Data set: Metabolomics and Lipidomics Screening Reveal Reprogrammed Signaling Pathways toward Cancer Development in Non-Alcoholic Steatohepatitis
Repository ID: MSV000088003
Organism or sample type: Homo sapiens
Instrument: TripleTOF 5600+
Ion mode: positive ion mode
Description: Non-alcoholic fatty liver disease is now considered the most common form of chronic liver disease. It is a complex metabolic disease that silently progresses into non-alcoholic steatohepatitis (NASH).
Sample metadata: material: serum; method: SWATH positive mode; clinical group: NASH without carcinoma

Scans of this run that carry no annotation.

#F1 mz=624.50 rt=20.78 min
355.069(44)
607.429(27)
609.447(53)
610.180(74)
611.185(35)
612.180(32)
613.424(27)
614.464(38)
615.442(58)
616.427(30)
617.454(53)
618.455(26)
619.485(100)
620.482(28)

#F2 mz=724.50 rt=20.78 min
184.072(78)
185.076(11)
664.464(4)
680.441(12)
681.446(6)
701.557(100)
702.560(63)
703.564(22)
704.569(5)
708.481(4)
711.471(5)

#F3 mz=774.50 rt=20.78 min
184.073(38)
185.076(8)
737.452(7)
758.569(100)
759.573(62)
760.583(42)
761.586(18)
762.593(5)
766.565(7)
768.587(7)

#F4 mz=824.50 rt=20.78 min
184.074(53)
804.543(22)
806.569(34)
807.569(20)
808.590(83)
809.594(54)
810.606(100)
811.619(55)
812.577(20)
812.657(17)
818.602(16)
820.533(49)
821.536(32)
822.545(76)

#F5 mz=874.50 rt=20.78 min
739.516(31)
796.534(31)
797.530(36)
851.573(22)
854.484(19)
855.551(100)
856.551(52)
857.594(18)
858.583(19)
859.600(18)
860.578(21)
869.548(28)
871.460(24)
872.560(22)

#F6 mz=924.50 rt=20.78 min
489.350(80)
527.309(52)
627.528(67)
900.584(68)
901.571(100)
902.524(81)
903.523(57)
903.617(58)
905.487(64)
906.244(49)
909.534(52)
911.502(49)
912.636(60)
922.647(97)

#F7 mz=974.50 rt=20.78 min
487.346(47)
489.357(100)
503.308(53)
505.329(83)
509.286(61)
525.276(56)
527.304(52)
529.333(48)
740.506(53)
957.550(83)
964.714(88)
965.698(59)
966.674(77)
969.643(49)

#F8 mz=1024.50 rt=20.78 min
505.327(38)
543.282(47)
545.324(59)
547.341(48)
739.521(64)
740.522(68)
797.521(42)
1004.617(41)
1005.653(54)
1007.647(47)
1008.669(54)
1013.670(47)
1017.677(100)
1019.645(64)

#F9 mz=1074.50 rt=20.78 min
543.287(84)
583.297(74)
739.516(100)
796.521(79)
1051.658(75)
1053.551(64)
1057.658(70)
1059.704(85)
1060.604(67)
1061.677(79)
1062.690(64)
1065.669(67)
1067.659(73)
1069.740(76)

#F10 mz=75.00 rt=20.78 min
53.002(15)
53.039(5)
59.050(100)
60.049(8)
61.033(12)
69.045(13)

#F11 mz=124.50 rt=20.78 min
58.064(63)
59.049(65)
65.038(30)
72.080(14)
73.064(16)
77.037(14)
79.054(12)
91.052(23)
107.071(12)
108.081(10)
114.090(11)
118.086(100)
121.028(26)
122.095(21)

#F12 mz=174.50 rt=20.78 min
102.092(14)
107.081(10)
119.083(11)
120.081(12)
135.041(11)
135.103(14)
149.021(34)
150.025(12)
158.152(100)
159.154(12)
162.112(24)
170.101(15)
171.148(8)
172.163(8)

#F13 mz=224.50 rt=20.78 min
93.070(18)
95.085(14)
131.088(15)
133.101(16)
145.101(18)
149.026(99)
150.027(20)
159.068(37)
173.082(14)
201.148(16)
205.159(100)
207.169(26)
219.178(17)
220.184(15)

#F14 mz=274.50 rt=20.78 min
149.024(100)
150.027(15)
205.087(6)
256.300(6)
270.281(5)

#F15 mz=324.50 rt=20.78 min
69.070(40)
89.059(25)
111.117(88)
133.088(28)
147.081(31)
151.098(45)
199.170(91)
287.215(28)
304.300(39)
317.120(36)
317.254(48)
319.282(100)
320.290(34)
322.273(25)

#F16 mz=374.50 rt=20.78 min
106.086(26)
133.094(21)
149.021(41)
201.150(31)
287.233(37)
309.276(20)
333.277(34)
347.290(23)
357.277(93)
358.277(32)
360.363(23)
363.307(82)
370.330(100)
371.329(32)

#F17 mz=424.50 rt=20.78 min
129.017(38)
185.080(55)
357.277(45)
375.287(50)
387.323(37)
389.340(100)
401.282(70)
403.355(74)
405.335(44)
407.344(69)
413.320(35)
415.280(37)
415.349(58)
419.317(35)

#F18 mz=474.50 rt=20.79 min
279.233(34)
403.358(100)
404.360(33)
405.358(19)
413.344(25)
415.356(29)
429.339(23)
431.353(65)
432.356(21)
433.365(22)
447.350(25)
449.365(35)
465.362(31)
467.372(39)

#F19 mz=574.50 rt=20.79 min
279.233(34)
535.397(22)
550.623(25)
553.340(16)
555.358(25)
557.365(100)
558.370(40)
559.370(19)
559.468(49)
560.472(22)
561.484(38)
562.324(18)
565.360(17)
571.339(36)

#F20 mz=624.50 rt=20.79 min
355.067(62)
601.466(33)
605.431(28)
609.443(53)
610.181(92)
611.180(52)
612.180(50)
615.429(59)
616.443(31)
617.454(90)
618.458(53)
619.393(30)
619.480(100)
620.481(45)

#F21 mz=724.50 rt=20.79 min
184.073(79)
185.077(7)
664.465(5)
680.445(9)
701.557(100)
702.562(62)
703.568(21)
704.565(7)
708.479(6)
711.477(5)
713.499(5)

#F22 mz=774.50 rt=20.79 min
184.072(39)
185.076(7)
737.456(5)
758.570(100)
759.574(59)
760.583(42)
761.591(18)
762.586(5)
766.572(6)
768.588(7)
769.582(4)
770.548(4)

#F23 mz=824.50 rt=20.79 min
184.071(64)
804.530(34)
805.534(19)
806.559(40)
808.582(98)
809.584(60)
810.597(100)
811.520(17)
811.611(58)
812.608(27)
818.595(17)
820.519(50)
821.536(22)
822.537(76)

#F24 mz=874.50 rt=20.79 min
599.508(22)
737.449(25)
796.511(19)
797.526(25)
850.593(18)
851.564(21)
854.557(18)
855.544(100)
856.557(72)
857.549(40)
865.542(23)
868.535(23)
870.572(24)
872.462(23)

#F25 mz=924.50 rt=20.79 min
627.536(44)
628.540(48)
739.496(81)
796.528(63)
900.582(76)
901.563(100)
902.629(47)
903.560(53)
905.523(51)
912.661(44)
915.597(41)
919.510(64)
921.989(46)
922.676(66)

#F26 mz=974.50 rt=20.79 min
489.355(100)
503.321(63)
505.327(71)
507.372(55)
527.307(59)
528.313(47)
531.361(47)
739.531(42)
952.542(55)
961.612(50)
963.554(74)
964.733(53)
966.686(69)
971.520(47)

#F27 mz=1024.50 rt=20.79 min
543.294(89)
551.303(63)
563.305(67)
573.371(71)
739.527(74)
740.510(74)
1003.620(94)
1011.676(92)
1013.736(84)
1015.477(81)
1018.682(100)
1020.648(65)
1021.583(79)
1021.683(85)

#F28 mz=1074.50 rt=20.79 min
547.300(44)
739.535(100)
796.519(66)
1043.543(47)
1053.653(48)
1054.658(52)
1057.536(47)
1059.663(60)
1062.687(67)
1065.692(74)
1067.695(67)
1070.523(43)
1071.630(65)
1072.671(96)

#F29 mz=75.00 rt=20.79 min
53.003(12)
59.050(100)
60.049(8)
61.035(10)
69.044(12)
70.066(7)

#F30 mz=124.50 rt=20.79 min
58.065(63)
59.049(65)
59.071(15)
65.038(35)
72.081(18)
73.064(20)
77.038(14)
79.053(11)
91.052(16)
115.056(14)
118.086(100)
121.030(31)
121.085(11)
122.096(17)

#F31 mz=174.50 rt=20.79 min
57.069(11)
93.061(11)
102.092(9)
105.070(11)
121.028(10)
135.044(10)
135.102(14)
149.023(48)
158.096(13)
158.154(100)
159.156(11)
162.114(12)
163.127(10)
170.100(10)

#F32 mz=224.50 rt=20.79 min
93.071(27)
105.071(21)
145.101(24)
149.024(100)
149.099(21)
159.066(33)
163.151(18)
205.160(81)
206.165(23)
207.169(27)
214.092(20)
217.111(20)
219.176(28)
220.182(29)

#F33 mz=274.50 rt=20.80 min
57.070(4)
121.029(5)
149.025(100)
150.027(15)
205.089(6)
256.302(6)
270.281(5)

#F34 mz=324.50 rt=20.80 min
69.069(44)
111.117(100)
112.895(27)
147.080(38)
151.096(41)
185.129(25)
199.171(91)
281.255(34)
285.217(24)
301.142(36)
304.296(52)
307.255(30)
317.250(41)
319.284(97)

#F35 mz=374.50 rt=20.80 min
106.086(28)
133.093(19)
149.024(29)
201.152(21)
287.241(23)
315.268(28)
333.279(47)
347.295(26)
357.280(100)
358.283(32)
360.363(23)
363.310(60)
370.334(82)
371.333(31)

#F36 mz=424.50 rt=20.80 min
185.084(49)
333.282(56)
357.281(83)
375.291(81)
389.343(100)
393.302(47)
401.294(72)
403.357(78)
405.344(57)
407.345(60)
413.336(62)
415.288(75)
415.353(52)
419.321(47)

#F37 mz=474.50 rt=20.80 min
279.235(36)
403.360(100)
404.365(31)
413.344(28)
415.358(31)
429.340(23)
431.356(68)
432.358(28)
433.368(24)
447.348(32)
449.368(37)
455.354(26)
465.361(39)
467.376(40)

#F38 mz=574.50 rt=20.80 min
279.232(43)
535.397(24)
550.631(27)
551.375(34)
553.331(21)
553.404(20)
555.358(24)
557.366(100)
558.374(45)
559.477(57)
560.473(25)
561.487(35)
571.339(48)
572.347(21)

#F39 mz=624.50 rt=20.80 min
355.068(59)
601.473(34)
603.419(32)
609.458(45)
610.184(79)
611.185(54)
612.181(38)
614.463(36)
615.441(64)
616.437(39)
617.453(93)
618.449(43)
619.484(100)
620.486(44)

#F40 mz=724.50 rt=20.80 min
184.075(75)
185.078(12)
664.471(4)
680.441(8)
681.448(4)
701.562(100)
702.568(62)
703.572(23)
704.564(6)
708.480(5)

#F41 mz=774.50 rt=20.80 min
184.074(35)
185.078(6)
737.454(6)
758.572(100)
759.577(54)
760.585(41)
761.592(18)
762.589(6)
766.571(6)
767.568(5)
768.595(6)

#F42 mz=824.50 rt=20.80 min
184.073(63)
763.467(13)
804.542(31)
806.558(38)
807.547(17)
808.584(90)
809.586(62)
810.593(100)
811.604(71)
812.605(33)
818.600(20)
820.524(52)
821.531(26)
822.542(80)

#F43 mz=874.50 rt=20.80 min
489.355(43)
599.503(32)
739.507(52)
796.542(28)
850.558(22)
855.539(100)
856.557(86)
857.562(32)
858.578(22)
859.524(30)
860.532(40)
864.548(22)
865.534(26)
872.542(21)

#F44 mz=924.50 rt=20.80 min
489.357(60)
527.309(63)
543.277(47)
544.300(50)
627.534(100)
628.534(69)
901.553(55)
905.495(66)
911.388(51)
913.506(49)
918.679(46)
919.567(72)
920.618(70)
922.688(55)

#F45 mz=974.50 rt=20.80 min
489.351(65)
490.360(38)
491.361(45)
495.347(33)
505.326(100)
527.309(52)
529.330(34)
531.360(47)
950.610(50)
954.645(50)
956.549(63)
963.483(36)
965.682(33)
966.711(40)

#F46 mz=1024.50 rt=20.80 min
526.300(56)
541.270(59)
543.284(95)
545.322(69)
739.513(100)
1000.785(64)
1003.648(64)
1008.642(95)
1011.622(67)
1012.678(52)
1015.599(62)
1015.750(67)
1016.620(70)
1019.585(62)

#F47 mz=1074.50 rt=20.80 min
547.339(51)
739.515(100)
797.528(48)
1051.596(56)
1053.630(58)
1058.687(69)
1060.763(48)
1062.631(79)
1063.623(61)
1064.697(53)
1067.677(59)
1069.610(54)
1070.696(53)
1072.753(48)

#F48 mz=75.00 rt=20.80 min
51.022(5)
53.000(11)
53.037(6)
59.048(100)
60.050(7)
61.031(8)
69.043(13)
70.063(5)

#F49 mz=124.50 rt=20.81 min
58.066(69)
59.049(100)
59.073(21)
65.040(46)
67.055(17)
72.083(14)
73.064(15)
77.039(18)
91.056(17)
100.077(16)
118.086(93)
119.088(14)
121.031(25)
122.096(16)

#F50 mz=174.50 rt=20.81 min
57.071(13)
91.054(11)
102.092(14)
105.071(9)
128.061(14)
135.046(19)
135.113(13)
141.066(12)
149.024(38)
151.121(10)
158.156(100)
159.160(13)
169.083(9)
170.098(16)

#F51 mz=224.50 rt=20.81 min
93.068(17)
119.085(16)
121.028(20)
131.086(20)
133.102(17)
149.023(100)
159.064(25)
203.150(22)
205.159(83)
206.160(21)
217.109(26)
219.174(27)
220.183(37)
222.115(21)

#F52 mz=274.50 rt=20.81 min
95.085(4)
149.024(100)
150.027(16)
205.087(5)
256.297(6)

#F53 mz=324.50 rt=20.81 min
69.070(23)
111.115(66)
147.079(34)
151.095(44)
199.167(75)
253.215(24)
304.298(56)
305.247(26)
309.211(26)
313.223(23)
317.114(28)
319.114(26)
319.282(100)
320.291(35)

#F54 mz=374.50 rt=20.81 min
106.085(20)
133.095(20)
149.024(40)
201.152(31)
277.219(20)
315.268(24)
333.280(45)
347.294(25)
357.278(100)
358.283(30)
360.362(27)
363.313(55)
370.333(87)
371.332(33)

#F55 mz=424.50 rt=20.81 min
129.020(42)
185.081(56)
333.281(56)
357.282(100)
375.292(83)
387.325(40)
389.343(83)
393.301(46)
403.353(64)
407.344(58)
413.320(47)
415.282(84)
415.351(43)
419.319(46)

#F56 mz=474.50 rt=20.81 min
279.233(45)
403.358(100)
404.363(34)
413.341(29)
415.358(30)
429.336(24)
431.353(69)
432.359(31)
433.364(27)
447.349(33)
449.365(44)
455.353(26)
465.360(42)
467.375(47)

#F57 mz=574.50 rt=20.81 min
279.233(41)
517.392(38)
535.400(34)
550.624(40)
551.372(42)
553.400(30)
555.361(63)
557.370(100)
558.371(53)
559.471(81)
560.475(33)
561.490(57)
565.359(28)
571.342(72)

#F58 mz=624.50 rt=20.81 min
355.071(36)
605.406(36)
607.436(25)
609.446(41)
610.183(72)
611.187(43)
612.185(38)
614.480(36)
615.439(72)
616.447(28)
617.458(56)
618.448(24)
619.483(100)
620.464(41)

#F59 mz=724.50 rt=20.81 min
184.073(78)
185.076(11)
664.463(5)
680.441(11)
681.440(6)
701.558(100)
702.563(64)
703.561(23)
704.568(6)
708.480(4)

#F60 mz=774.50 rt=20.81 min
184.074(38)
185.076(6)
737.454(6)
758.569(100)
759.573(61)
760.583(46)
761.586(17)
762.593(5)
766.571(6)
768.587(7)
769.591(4)
770.523(5)

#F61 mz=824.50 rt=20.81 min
184.073(60)
804.535(24)
805.549(18)
806.550(43)
807.558(22)
808.581(88)
809.584(50)
810.598(100)
811.608(55)
812.612(20)
813.592(23)
820.523(47)
821.526(33)
822.537(77)

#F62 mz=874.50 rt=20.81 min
599.513(24)
739.529(46)
740.530(28)
796.524(31)
850.575(20)
851.526(28)
855.546(100)
856.554(71)
857.562(49)
858.566(34)
859.562(21)
860.544(20)
871.598(21)
872.564(39)

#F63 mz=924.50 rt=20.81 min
487.337(45)
527.312(65)
543.275(44)
627.546(98)
739.512(74)
796.527(69)
900.576(52)
901.593(69)
902.513(44)
904.587(63)
905.484(44)
909.551(44)
911.552(47)
922.667(100)

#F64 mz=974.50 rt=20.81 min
489.353(98)
505.332(100)
506.336(53)
507.360(62)
525.309(50)
527.312(77)
529.337(45)
739.508(63)
951.605(52)
952.626(41)
961.603(47)
963.546(50)
965.647(43)
966.666(55)

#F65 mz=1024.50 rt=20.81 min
489.355(49)
543.277(98)
544.303(48)
547.333(69)
549.327(63)
567.283(89)
569.319(55)
739.516(100)
740.516(68)
796.519(58)
1008.465(49)
1009.600(47)
1013.618(53)
1017.656(60)

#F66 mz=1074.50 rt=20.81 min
551.294(63)
739.506(95)
1051.635(71)
1053.663(58)
1054.719(63)
1056.749(50)
1057.675(58)
1065.677(81)
1066.673(100)
1067.565(67)
1067.647(61)
1068.645(89)
1071.664(53)
1072.827(58)

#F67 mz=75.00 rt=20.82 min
53.001(15)
59.048(100)
60.052(6)
61.027(9)
69.044(10)

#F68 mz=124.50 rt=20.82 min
58.066(52)
59.049(100)
59.071(12)
65.039(34)
72.080(25)
73.065(26)
77.038(17)
91.055(17)
93.053(20)
108.080(19)
114.089(16)
118.085(74)
121.030(19)
122.096(19)

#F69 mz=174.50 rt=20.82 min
55.056(12)
57.071(13)
91.054(10)
102.093(13)
105.071(9)
107.087(10)
135.046(17)
135.103(15)
149.025(37)
150.026(10)
151.110(10)
158.096(11)
158.155(100)
162.113(10)

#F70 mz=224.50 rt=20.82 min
91.053(26)
93.069(35)
117.071(19)
135.117(17)
145.099(23)
149.024(100)
159.066(21)
163.150(30)
177.058(19)
205.159(92)
206.163(23)
217.108(25)
219.174(25)
220.182(33)

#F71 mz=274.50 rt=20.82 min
149.022(100)
150.026(10)
205.084(7)
256.301(7)

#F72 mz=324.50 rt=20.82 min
57.069(37)
69.069(38)
111.115(80)
147.080(50)
151.098(58)
199.168(96)
245.228(38)
263.237(38)
281.250(45)
304.299(81)
311.267(41)
317.237(57)
319.284(100)
322.278(35)

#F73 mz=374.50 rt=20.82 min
149.024(33)
201.149(31)
277.218(27)
287.236(31)
315.268(30)
333.280(52)
347.292(41)
352.318(22)
357.277(100)
358.280(31)
360.362(22)
363.305(48)
370.329(73)
371.333(22)

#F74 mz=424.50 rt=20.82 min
129.019(37)
185.083(51)
333.281(48)
357.282(100)
375.290(91)
389.342(65)
393.302(43)
401.298(64)
403.355(59)
407.343(39)
413.327(52)
415.286(74)
415.353(37)
419.316(43)

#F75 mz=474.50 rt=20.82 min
279.234(49)
403.359(100)
404.362(32)
405.356(27)
413.343(36)
415.357(30)
429.340(30)
431.353(79)
432.360(28)
447.349(33)
449.364(54)
455.353(31)
465.359(40)
467.375(47)

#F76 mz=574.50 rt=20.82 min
279.232(54)
535.396(42)
550.624(45)
553.415(34)
555.358(42)
557.367(100)
558.362(46)
559.397(30)
559.469(68)
560.469(48)
561.487(57)
567.291(33)
571.340(79)
572.335(43)

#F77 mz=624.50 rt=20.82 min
355.072(59)
601.462(40)
605.429(38)
607.453(41)
609.462(54)
610.186(92)
611.181(55)
612.187(40)
613.421(37)
615.443(84)
617.463(71)
618.461(50)
619.484(100)
620.481(59)

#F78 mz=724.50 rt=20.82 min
184.072(79)
185.074(10)
664.465(5)
680.437(11)
681.446(4)
701.556(100)
702.562(65)
703.563(23)
704.564(5)
708.478(6)
711.482(5)
713.487(4)

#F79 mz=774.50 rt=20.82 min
184.073(40)
185.076(9)
737.448(6)
758.567(100)
759.570(59)
760.579(46)
761.586(19)
762.591(5)
766.572(6)
768.587(8)
770.512(5)

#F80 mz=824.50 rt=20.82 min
184.073(62)
804.529(28)
805.560(18)
806.554(41)
807.564(23)
808.580(100)
809.579(55)
810.599(100)
811.610(88)
812.613(36)
818.611(16)
820.525(46)
821.527(23)
822.540(91)

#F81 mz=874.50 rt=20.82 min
599.506(39)
739.517(56)
796.514(37)
851.616(30)
853.555(29)
855.547(100)
856.558(79)
857.544(41)
858.440(29)
858.560(40)
860.610(31)
861.594(30)
866.530(28)
870.539(43)

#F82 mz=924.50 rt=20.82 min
489.355(42)
527.298(55)
529.330(45)
627.533(96)
739.530(49)
796.526(78)
900.558(48)
901.582(61)
903.574(51)
904.580(63)
906.230(42)
906.483(42)
908.605(42)
922.650(100)

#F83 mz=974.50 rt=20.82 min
489.355(70)
505.331(78)
507.362(44)
509.322(52)
527.308(100)
529.336(56)
543.285(44)
547.318(48)
585.296(40)
739.520(53)
951.600(48)
954.512(60)
961.641(57)
964.717(67)

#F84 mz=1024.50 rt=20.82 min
543.280(85)
547.322(59)
565.249(63)
739.507(100)
740.526(72)
1002.608(87)
1003.654(65)
1007.634(98)
1009.613(68)
1011.679(51)
1018.617(79)
1018.678(64)
1022.477(48)
1022.622(53)

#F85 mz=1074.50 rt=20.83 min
595.343(40)
619.484(45)
739.516(77)
1054.595(56)
1057.669(58)
1058.793(58)
1060.619(41)
1061.724(100)
1063.692(78)
1067.613(43)
1068.656(38)
1069.823(38)
1070.804(58)
1071.678(44)

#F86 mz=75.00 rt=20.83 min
53.002(13)
59.050(100)
60.056(8)
61.034(14)
68.047(5)
69.044(10)
70.066(5)

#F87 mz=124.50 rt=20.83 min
58.067(30)
59.050(82)
59.073(20)
61.029(14)
65.039(43)
72.081(16)
73.066(16)
77.040(15)
93.057(15)
107.070(20)
111.085(14)
118.088(100)
121.030(22)
122.099(18)

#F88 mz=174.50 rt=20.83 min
91.055(10)
93.070(12)
102.091(11)
107.050(10)
121.029(12)
135.044(19)
135.091(10)
149.024(41)
158.099(24)
158.154(100)
159.161(10)
162.116(18)
165.072(10)
170.099(12)

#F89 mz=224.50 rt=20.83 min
93.070(30)
121.101(23)
129.069(24)
145.100(23)
149.022(100)
149.095(23)
159.065(32)
161.132(23)
163.150(31)
203.141(28)
205.159(90)
207.164(28)
220.180(29)
221.149(23)

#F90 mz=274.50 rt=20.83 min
149.023(100)
150.027(17)
205.086(6)
256.297(5)

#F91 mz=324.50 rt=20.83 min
57.070(26)
69.070(41)
111.118(63)
133.092(25)
147.082(35)
151.099(41)
199.170(71)
253.218(25)
287.228(25)
304.299(100)
307.254(36)
317.122(26)
317.244(31)
319.281(73)
